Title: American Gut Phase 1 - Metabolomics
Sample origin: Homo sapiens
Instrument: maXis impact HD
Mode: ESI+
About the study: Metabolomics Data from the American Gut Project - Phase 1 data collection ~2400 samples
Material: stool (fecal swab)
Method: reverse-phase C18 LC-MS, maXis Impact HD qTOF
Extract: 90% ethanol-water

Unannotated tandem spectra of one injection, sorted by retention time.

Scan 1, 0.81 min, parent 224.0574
116.0472, 152 / 127.0407, 146 / 134.0236, 75 / 137.9652, 72 / 144.0431, 126 / 161.9238, 75 / 162.0541, 1000 / 163.0349, 82 / 163.0590, 206 / 164.0321, 67 / 179.9711, 41 / 183.9121, 57 / 195.1335, 95 / 200.9210, 82 / 203.8779, 54

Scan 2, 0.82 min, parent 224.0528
95.0488, 57 / 133.9131, 51 / 134.0619, 115 / 141.9571, 55 / 162.0538, 1000 / 163.0584, 177 / 164.0388, 134 / 164.0596, 62 / 206.0456, 117 / 206.0801, 59

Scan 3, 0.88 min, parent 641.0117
244.9376, 453 / 258.8975, 373 / 286.1171, 307 / 369.9666, 227 / 386.8789, 480 / 414.1230, 360 / 428.9510, 280 / 430.0425, 387 / 445.2334, 333 / 454.4995, 427 / 457.4536, 227 / 519.4832, 360 / 550.7258, 240 / 591.2516, 267 / 599.9696, 267 / 624.1937, 280 / 630.9976, 427 / 641.0029, 1000

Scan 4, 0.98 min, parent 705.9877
241.0496, 83 / 268.9356, 55 / 288.9648, 71 / 311.9397, 49 / 414.8235, 55 / 480.0040, 65 / 517.9818, 55 / 587.7519, 98 / 593.9626, 65 / 595.9614, 52 / 602.0204, 166 / 602.8964, 89 / 604.4068, 68 / 628.8193, 55 / 643.8870, 62 / 644.0123, 1000 / 645.0209, 108 / 647.4934, 52

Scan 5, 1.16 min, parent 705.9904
87.0941, 86 / 254.9097, 72 / 351.9646, 76 / 373.9722, 72 / 430.0391, 65 / 456.9790, 86 / 516.8266, 82 / 518.0035, 131 / 546.1408, 69 / 592.7793, 76 / 602.0301, 117 / 644.0092, 1000 / 645.0100, 124 / 647.0067, 69 / 651.4376, 113 / 675.7519, 131 / 677.9865, 76 / 705.9863, 670

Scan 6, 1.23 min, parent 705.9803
194.0512, 72 / 288.9253, 77 / 360.4030, 127 / 373.9594, 58 / 380.2837, 74 / 508.7961, 94 / 520.0117, 58 / 541.3185, 72 / 582.0167, 83 / 602.0251, 187 / 621.9097, 74 / 639.9036, 80 / 643.9611, 149 / 644.0111, 1000 / 645.0145, 138 / 647.1086, 77 / 667.9802, 63 / 705.9843, 535

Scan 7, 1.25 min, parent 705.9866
83.0192, 71 / 235.0761, 61 / 278.9658, 61 / 287.9544, 84 / 309.9247, 61 / 395.9656, 56 / 467.9337, 56 / 517.9964, 91 / 600.0721, 58 / 602.0302, 201 / 603.0228, 56 / 617.9534, 109 / 622.0293, 74 / 644.0101, 1000 / 645.0034, 145 / 667.4998, 74 / 703.9852, 63 / 705.9791, 594

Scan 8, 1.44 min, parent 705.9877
84.9101, 73 / 223.1430, 136 / 232.9957, 65 / 270.0037, 79 / 272.9200, 63 / 312.9146, 94 / 354.7567, 73 / 436.9618, 86 / 457.9912, 63 / 481.8954, 94 / 517.9844, 68 / 538.9731, 63 / 602.0217, 144 / 617.8043, 81 / 644.0067, 1000 / 644.0920, 65 / 645.0027, 141 / 705.9819, 519

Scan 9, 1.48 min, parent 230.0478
131.9714, 200 / 135.1213, 259 / 182.9902, 271 / 203.9317, 294 / 207.0221, 306 / 230.0442, 1000

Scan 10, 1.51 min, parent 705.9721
82.9435, 117 / 86.0969, 169 / 171.1126, 57 / 252.9111, 49 / 373.9828, 49 / 415.0062, 83 / 468.3821, 86 / 569.3332, 49 / 582.0162, 54 / 602.0259, 189 / 603.0237, 60 / 617.9750, 135 / 624.1816, 60 / 631.8029, 86 / 644.0088, 1000 / 645.0231, 215 / 646.4365, 75 / 651.9417, 89

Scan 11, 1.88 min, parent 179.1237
117.0543, 474 / 119.0470, 722 / 119.9511, 173 / 120.0511, 135 / 131.9990, 218 / 151.0371, 150 / 160.0639, 150 / 179.1258, 1000

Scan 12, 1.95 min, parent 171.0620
84.9598, 84 / 120.0240, 124 / 125.9624, 81 / 125.9867, 90 / 130.0084, 113 / 130.9691, 92 / 148.0144, 64 / 152.9516, 107 / 162.0065, 110 / 171.0633, 1000

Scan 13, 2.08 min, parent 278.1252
116.0742, 44 / 127.0371, 58 / 133.0502, 72 / 136.0768, 124 / 162.9118, 52 / 196.9071, 83 / 197.9688, 55 / 205.0779, 107 / 215.0903, 50 / 234.9775, 77 / 250.9111, 52 / 259.1133, 1000 / 260.1184, 300

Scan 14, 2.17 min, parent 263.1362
261.1315, 1000 / 263.1337, 262

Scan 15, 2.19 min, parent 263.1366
261.1305, 1000 / 263.1363, 350

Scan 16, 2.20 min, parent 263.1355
261.0953, 46 / 261.1301, 1000 / 263.1363, 281

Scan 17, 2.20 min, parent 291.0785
100.9884, 77 / 115.0126, 113 / 145.0150, 68 / 168.9838, 68 / 174.1123, 128 / 181.0891, 65 / 188.1049, 71 / 189.0432, 160 / 202.8421, 68 / 203.0329, 71 / 204.0088, 86 / 231.0854, 68 / 239.0812, 92 / 248.0466, 77 / 255.0867, 80 / 262.0117, 77 / 289.0417, 104 / 289.0893, 1000

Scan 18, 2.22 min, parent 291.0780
114.0547, 78 / 123.9744, 76 / 145.0205, 60 / 163.0848, 86 / 169.9545, 84 / 177.0185, 65 / 177.0432, 107 / 182.0880, 78 / 221.0070, 57 / 228.0946, 104 / 246.0943, 91 / 247.0919, 99 / 247.9227, 73 / 251.0757, 89 / 257.0986, 63 / 262.9778, 68 / 289.0894, 1000 / 291.0788, 906

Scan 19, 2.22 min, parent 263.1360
224.0397, 41 / 261.1308, 1000 / 263.1371, 325

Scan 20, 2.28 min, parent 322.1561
303.1406, 1000 / 304.1462, 145 / 322.1539, 268

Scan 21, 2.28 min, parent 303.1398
81.0687, 74 / 120.0692, 100 / 129.1014, 80 / 138.1387, 100 / 173.0738, 84 / 176.9445, 68 / 185.0104, 80 / 188.0729, 84 / 189.8805, 58 / 194.9399, 122 / 197.0930, 93 / 225.0995, 58 / 244.1185, 119 / 261.9764, 119 / 265.1063, 61 / 298.0315, 61 / 301.1230, 74 / 303.1414, 1000

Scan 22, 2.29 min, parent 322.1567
107.0847, 47 / 303.1419, 1000 / 304.1445, 245 / 322.1536, 168

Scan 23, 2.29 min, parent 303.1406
89.1092, 76 / 97.9934, 94 / 98.9666, 97 / 111.0414, 111 / 152.9558, 59 / 161.0981, 94 / 175.9758, 83 / 183.0379, 66 / 198.1246, 56 / 212.9468, 83 / 242.8363, 56 / 257.0015, 59 / 264.8923, 62 / 278.9014, 59 / 287.0995, 62 / 303.1405, 1000

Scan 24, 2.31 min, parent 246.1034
116.9843, 711 / 129.0671, 737 / 140.9626, 421 / 141.0969, 447 / 146.9981, 737 / 156.0138, 500 / 156.0855, 526 / 185.0838, 789 / 203.2208, 605 / 204.9377, 579 / 205.0492, 500 / 220.9394, 526 / 221.9565, 552 / 227.1086, 1000 / 230.9948, 631 / 243.0225, 526

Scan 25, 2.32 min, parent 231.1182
143.0128, 57 / 151.9719, 79 / 158.9705, 50 / 163.0775, 66 / 166.9454, 88 / 179.0842, 85 / 188.0676, 91 / 197.0970, 73 / 206.9695, 73 / 211.1104, 107 / 213.1066, 85 / 214.0870, 95 / 221.0445, 101 / 231.1208, 1000

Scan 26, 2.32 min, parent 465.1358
89.0612, 62 / 136.9973, 57 / 220.1631, 71 / 225.0060, 62 / 233.0763, 57 / 243.1212, 60 / 270.9967, 62 / 275.1078, 57 / 310.0972, 67 / 313.1537, 60 / 345.1958, 67 / 359.3207, 67 / 387.0204, 81 / 401.2446, 60 / 405.0594, 71 / 417.6724, 64 / 462.1249, 57 / 465.1396, 1000

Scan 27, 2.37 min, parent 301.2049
89.0592, 258 / 133.0854, 271 / 177.1113, 128 / 283.1752, 1000 / 284.1785, 129

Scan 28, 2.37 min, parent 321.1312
261.1316, 101 / 319.1363, 1000 / 321.1338, 177

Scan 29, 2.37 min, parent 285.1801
89.0597, 1000 / 90.0634, 99 / 133.0854, 616 / 134.0891, 155 / 177.1128, 292 / 178.1139, 52 / 195.1208, 42 / 196.1273, 41 / 240.1562, 44 / 283.1736, 307 / 285.1774, 41

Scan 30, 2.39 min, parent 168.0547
84.9597, 68 / 116.9632, 40 / 126.0438, 51 / 132.8882, 40 / 132.9635, 35 / 133.0347, 131 / 139.0531, 137 / 146.0430, 102 / 149.0235, 53 / 151.0083, 56 / 155.0459, 129 / 158.9954, 33 / 160.9917, 31 / 168.0530, 1000

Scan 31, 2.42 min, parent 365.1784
140.0682, 47 / 145.0193, 30 / 159.9851, 31 / 195.9689, 38 / 202.0093, 27 / 204.0135, 38 / 225.0632, 33 / 260.0893, 22 / 277.0920, 32 / 291.3540, 34 / 303.1035, 37 / 321.1207, 56 / 321.2120, 22 / 337.2204, 24 / 347.1666, 290 / 348.1682, 97 / 363.1652, 104 / 365.1790, 1000

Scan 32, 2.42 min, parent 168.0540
82.9823, 93 / 84.9586, 123 / 115.0064, 81 / 126.0430, 171 / 126.9707, 63 / 139.0534, 138 / 140.1064, 90 / 140.9516, 78 / 146.0411, 168 / 148.0556, 213 / 149.9621, 51 / 151.0954, 66 / 155.0450, 96 / 168.0546, 1000

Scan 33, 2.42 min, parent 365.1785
159.0800, 24 / 206.0779, 20 / 215.0887, 37 / 226.0923, 25 / 229.0832, 19 / 251.0810, 21 / 272.1004, 17 / 279.0336, 20 / 303.0158, 21 / 319.1064, 18 / 330.9966, 17 / 347.1307, 19 / 347.1668, 353 / 348.1736, 53 / 362.2166, 19 / 362.8880, 21 / 363.1637, 120 / 365.1787, 1000

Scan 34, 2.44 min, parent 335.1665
83.0102, 45 / 89.0566, 41 / 136.0756, 37 / 151.1011, 45 / 159.0966, 44 / 182.1494, 44 / 215.0812, 39 / 225.1302, 50 / 227.1970, 45 / 271.1654, 37 / 275.1019, 59 / 278.0255, 45 / 293.8867, 39 / 303.1436, 260 / 331.2201, 55 / 333.1153, 350 / 333.1705, 44 / 335.1676, 1000

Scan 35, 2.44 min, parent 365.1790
131.0868, 58 / 154.1204, 44 / 167.9754, 36 / 177.0174, 42 / 184.0610, 56 / 190.0491, 44 / 236.1141, 41 / 241.0036, 36 / 265.0278, 46 / 271.1111, 63 / 287.1182, 44 / 296.0829, 41 / 333.2722, 56 / 347.1725, 131 / 348.1672, 71 / 360.2047, 36 / 363.1621, 76 / 365.1777, 1000

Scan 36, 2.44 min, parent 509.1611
183.0624, 50 / 194.0585, 54 / 195.0639, 56 / 198.0870, 70 / 207.0572, 86 / 211.0881, 66 / 217.1046, 50 / 221.0723, 52 / 231.1210, 52 / 239.0911, 50 / 265.0993, 52 / 327.1570, 66 / 332.8752, 68 / 382.1543, 52 / 395.2287, 52 / 418.9539, 70 / 470.2510, 60 / 509.1645, 1000

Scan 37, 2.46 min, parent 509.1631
118.0663, 64 / 123.0465, 72 / 133.0849, 133 / 213.0292, 49 / 265.1050, 41 / 288.0538, 51 / 316.0791, 86 / 340.9320, 51 / 347.1692, 41 / 360.7976, 74 / 376.1260, 45 / 386.1196, 49 / 393.9009, 49 / 405.0173, 59 / 429.1758, 92 / 476.1815, 59 / 477.1255, 55 / 509.1657, 1000

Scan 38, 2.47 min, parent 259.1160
86.0567, 39 / 112.0846, 28 / 131.0269, 38 / 138.9357, 32 / 150.9730, 25 / 156.1297, 28 / 175.0744, 24 / 179.0694, 20 / 192.9418, 32 / 199.0811, 35 / 202.0161, 23 / 217.1058, 23 / 230.2418, 18 / 257.2469, 23 / 259.1133, 1000

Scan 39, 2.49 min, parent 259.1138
112.0514, 438 / 114.9479, 542 / 114.9980, 479 / 150.9747, 458 / 181.0739, 396 / 208.8748, 813 / 218.0952, 1000 / 229.0506, 375 / 232.0801, 417 / 242.0680, 375 / 243.0902, 375 / 248.0605, 479

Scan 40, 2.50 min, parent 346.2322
89.0592, 486 / 133.0856, 483 / 177.1127, 194 / 221.1383, 58 / 283.1749, 60 / 327.2014, 1000 / 328.2046, 347 / 329.2079, 59 / 344.2289, 68

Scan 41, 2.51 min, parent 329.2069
89.0594, 949 / 90.0625, 52 / 133.0858, 1000 / 134.0886, 132 / 177.1122, 376 / 178.1151, 43 / 221.1381, 89 / 239.1486, 59 / 283.1751, 70 / 327.2010, 845

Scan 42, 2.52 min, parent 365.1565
305.1562, 159 / 363.1616, 1000 / 365.1577, 422

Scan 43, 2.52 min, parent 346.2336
89.0593, 408 / 133.0856, 413 / 134.0883, 58 / 177.1120, 208 / 221.1367, 58 / 239.1488, 43 / 327.2011, 1000 / 328.2045, 312 / 329.2076, 47 / 344.2271, 71

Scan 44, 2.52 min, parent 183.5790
81.0052, 105 / 96.9907, 56 / 97.9679, 67 / 104.0285, 65 / 117.0373, 153 / 118.9946, 84 / 126.0429, 140 / 128.9360, 82 / 137.0127, 65 / 139.0515, 370 / 141.9559, 170 / 148.0493, 95 / 159.9707, 136 / 161.0647, 1000 / 162.0642, 71 / 163.0252, 110 / 163.0557, 93 / 181.1613, 80

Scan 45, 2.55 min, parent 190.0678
126.0407, 69 / 138.0282, 74 / 139.0514, 99 / 145.0182, 81 / 147.0294, 42 / 160.9724, 59 / 161.0627, 330 / 163.0358, 59 / 168.0208, 49 / 175.0280, 62 / 180.0077, 44 / 181.9616, 71 / 190.0688, 1000

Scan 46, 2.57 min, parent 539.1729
105.0682, 71 / 114.1437, 60 / 195.1356, 67 / 223.0983, 75 / 224.0794, 99 / 255.9682, 60 / 257.0760, 65 / 352.8714, 62 / 375.1955, 84 / 378.9646, 82 / 388.0790, 60 / 391.0118, 65 / 419.2274, 310 / 437.2365, 202 / 439.2426, 95 / 487.0840, 73 / 537.2159, 62 / 539.1760, 1000

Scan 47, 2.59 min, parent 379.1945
157.1024, 76 / 161.1364, 145 / 174.0925, 115 / 182.0833, 109 / 186.0627, 112 / 200.0819, 86 / 257.8773, 72 / 260.0141, 72 / 271.1408, 76 / 306.9801, 89 / 316.8819, 76 / 319.1415, 76 / 356.2048, 72 / 361.0299, 82 / 363.1045, 86 / 368.4465, 128 / 377.1362, 316 / 379.1910, 1000

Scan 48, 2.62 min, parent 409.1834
86.0581, 22 / 112.9431, 22 / 155.0707, 23 / 169.1199, 26 / 175.0332, 21 / 187.0600, 17 / 224.9782, 23 / 253.1687, 21 / 267.1090, 25 / 309.7957, 25 / 310.0465, 20 / 319.0994, 23 / 322.1221, 26 / 333.0318, 20 / 364.1476, 19 / 372.9603, 17 / 407.1876, 216 / 409.1840, 1000

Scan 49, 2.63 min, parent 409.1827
120.0804, 11 / 145.0172, 10 / 161.0060, 10 / 191.0586, 11 / 215.0575, 10 / 243.0867, 9 / 245.0971, 10 / 269.8695, 12 / 295.0791, 9 / 305.9057, 11 / 306.1598, 10 / 314.1066, 9 / 315.8063, 12 / 326.0386, 10 / 356.9981, 11 / 407.1190, 12 / 407.1900, 116 / 409.1830, 1000

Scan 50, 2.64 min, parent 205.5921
117.0400, 95 / 126.0454, 95 / 135.0583, 77 / 139.0495, 326 / 145.0154, 250 / 148.0583, 90 / 159.0446, 78 / 161.0186, 62 / 161.0650, 1000 / 163.0274, 243 / 173.1700, 45 / 174.0707, 113 / 181.0397, 173 / 183.0783, 855 / 184.0822, 48 / 189.0433, 296 / 190.0510, 48 / 193.0300, 62

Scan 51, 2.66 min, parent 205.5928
86.0947, 75 / 89.0581, 67 / 103.0509, 67 / 126.0459, 82 / 131.0683, 118 / 139.0516, 162 / 145.0157, 247 / 148.0570, 77 / 161.0644, 1000 / 162.0676, 75 / 163.0273, 167 / 163.0607, 113 / 182.9899, 103 / 183.0786, 987 / 189.0399, 275 / 193.0302, 64 / 196.0826, 80 / 203.0340, 82

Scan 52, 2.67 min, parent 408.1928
349.1826, 488 / 350.1849, 48 / 408.1923, 1000

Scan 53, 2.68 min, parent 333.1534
156.0043, 48 / 174.0627, 47 / 181.0604, 48 / 205.0104, 47 / 221.1536, 38 / 228.0817, 41 / 247.0383, 41 / 249.0675, 44 / 259.0917, 35 / 273.1191, 35 / 279.0069, 35 / 293.0088, 156 / 305.1608, 35 / 307.0661, 66 / 308.9771, 36 / 331.1364, 57 / 331.2088, 53 / 333.1526, 1000

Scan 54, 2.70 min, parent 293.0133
99.0419, 41 / 117.0660, 43 / 133.0502, 59 / 144.0661, 35 / 145.0473, 46 / 159.0500, 32 / 162.0526, 39 / 174.0559, 43 / 176.0691, 54 / 192.9931, 45 / 201.1007, 32 / 213.1113, 43 / 215.1397, 59 / 217.9725, 37 / 227.9878, 35 / 241.1130, 46 / 267.0471, 46 / 293.0107, 1000

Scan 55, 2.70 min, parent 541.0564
156.0112, 479 / 271.0322, 1000 / 272.0366, 129 / 273.0303, 71

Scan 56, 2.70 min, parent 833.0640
293.0140, 1000 / 294.0151, 110 / 295.0133, 80 / 563.0414, 158

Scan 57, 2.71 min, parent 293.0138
103.0399, 48 / 117.0690, 41 / 125.0922, 37 / 137.0092, 46 / 166.9364, 33 / 171.0958, 30 / 174.0726, 49 / 178.0723, 35 / 178.0926, 27 / 193.1377, 108 / 259.0095, 51 / 265.0751, 45 / 273.0959, 27 / 293.0155, 1000

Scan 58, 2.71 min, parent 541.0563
156.0112, 580 / 157.0102, 42 / 271.0314, 1000 / 272.0345, 115 / 273.0293, 146

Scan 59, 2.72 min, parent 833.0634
293.0146, 1000 / 294.0158, 154 / 295.0099, 73 / 563.0352, 208 / 565.0440, 49

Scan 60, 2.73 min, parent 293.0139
133.1057, 63 / 149.0978, 60 / 177.0237, 65 / 180.0446, 42 / 202.1039, 60 / 206.9907, 52 / 221.1151, 120 / 242.0373, 102 / 251.0403, 63 / 252.0213, 71 / 265.0654, 65 / 279.9661, 86 / 293.0137, 1000

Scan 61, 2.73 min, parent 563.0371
94.8812, 101 / 134.0857, 77 / 149.0930, 109 / 184.9386, 85 / 190.1100, 74 / 241.0919, 77 / 252.0824, 82 / 255.0484, 80 / 293.0142, 1000 / 294.0144, 218 / 319.1648, 74 / 350.9872, 77 / 422.9907, 80 / 465.7139, 82 / 521.2395, 74 / 544.1976, 69 / 549.2742, 183 / 560.9750, 93

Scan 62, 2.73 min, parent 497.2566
131.0677, 68 / 175.1499, 68 / 207.0533, 105 / 209.0671, 68 / 251.0264, 78 / 252.9733, 81 / 256.9312, 93 / 275.0790, 115 / 277.0894, 115 / 278.0977, 76 / 281.0914, 81 / 295.0248, 71 / 380.1241, 95 / 409.1847, 73 / 441.2599, 76 / 453.1967, 661 / 479.2417, 342 / 497.2581, 1000

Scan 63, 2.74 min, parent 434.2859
89.0594, 335 / 133.0857, 413 / 177.1124, 216 / 221.1382, 76 / 371.2264, 44 / 415.2538, 1000 / 416.2569, 223 / 417.2581, 49 / 432.2807, 294

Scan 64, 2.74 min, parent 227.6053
89.0612, 93 / 126.0467, 62 / 130.0471, 47 / 139.0523, 238 / 145.0163, 140 / 153.1441, 46 / 159.0494, 61 / 161.0644, 830 / 163.0282, 303 / 183.0784, 439 / 189.0410, 401 / 196.0861, 58 / 199.0837, 64 / 205.0441, 44 / 205.0904, 1000 / 206.0931, 62 / 207.0534, 610 / 215.0569, 82

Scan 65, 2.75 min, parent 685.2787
89.0585, 157 / 117.0864, 55 / 133.0845, 419 / 149.0138, 57 / 156.0120, 199 / 177.1085, 84 / 227.1031, 90 / 267.0936, 51 / 271.0258, 80 / 299.0789, 69 / 318.0482, 59 / 323.0135, 57 / 415.2577, 1000 / 416.2619, 229 / 417.2515, 82 / 469.1637, 59 / 540.1467, 68 / 682.1562, 59

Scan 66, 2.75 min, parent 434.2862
89.0593, 283 / 133.0855, 355 / 177.1122, 198 / 221.1381, 66 / 415.2538, 1000 / 416.2570, 228 / 417.2597, 56 / 432.2800, 318

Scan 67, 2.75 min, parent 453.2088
393.2069, 68 / 451.2159, 491 / 453.2089, 1000

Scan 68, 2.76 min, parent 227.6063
117.0356, 62 / 126.0449, 59 / 139.0499, 63 / 145.0166, 109 / 148.0593, 50 / 152.0587, 57 / 161.0630, 324 / 163.0268, 166 / 174.0731, 53 / 181.0370, 67 / 183.0799, 526 / 189.0445, 196 / 196.0854, 57 / 205.0341, 63 / 205.0907, 1000 / 206.0945, 57 / 207.0545, 265 / 215.0420, 59

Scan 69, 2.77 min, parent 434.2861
89.0592, 290 / 133.0857, 396 / 177.1116, 190 / 221.1387, 82 / 415.2539, 1000 / 416.2575, 246 / 417.2590, 46 / 432.2801, 365

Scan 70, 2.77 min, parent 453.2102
393.2108, 117 / 451.2147, 1000 / 453.2107, 211

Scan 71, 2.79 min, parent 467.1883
225.0647, 40 / 301.1197, 43 / 347.1750, 44 / 355.1836, 40 / 407.1939, 241 / 408.1825, 51 / 465.1923, 1000 / 465.2708, 44 / 467.1888, 528

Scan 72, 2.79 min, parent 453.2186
393.2085, 122 / 451.2150, 1000 / 453.2140, 77

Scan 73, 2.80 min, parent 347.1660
155.9490, 23 / 174.0816, 23 / 177.0967, 24 / 195.1375, 22 / 209.0551, 19 / 221.1061, 26 / 225.0076, 19 / 238.8555, 34 / 253.9158, 17 / 273.1023, 21 / 284.0866, 20 / 299.0625, 23 / 305.0807, 26 / 323.0638, 34 / 328.1961, 26 / 330.6881, 22 / 345.1552, 58 / 347.1686, 1000

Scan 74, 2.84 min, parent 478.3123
89.0594, 412 / 133.0854, 456 / 177.1122, 241 / 221.1382, 83 / 265.1640, 45 / 415.2546, 45 / 459.2801, 1000 / 460.2837, 237 / 461.2852, 48 / 476.3070, 528
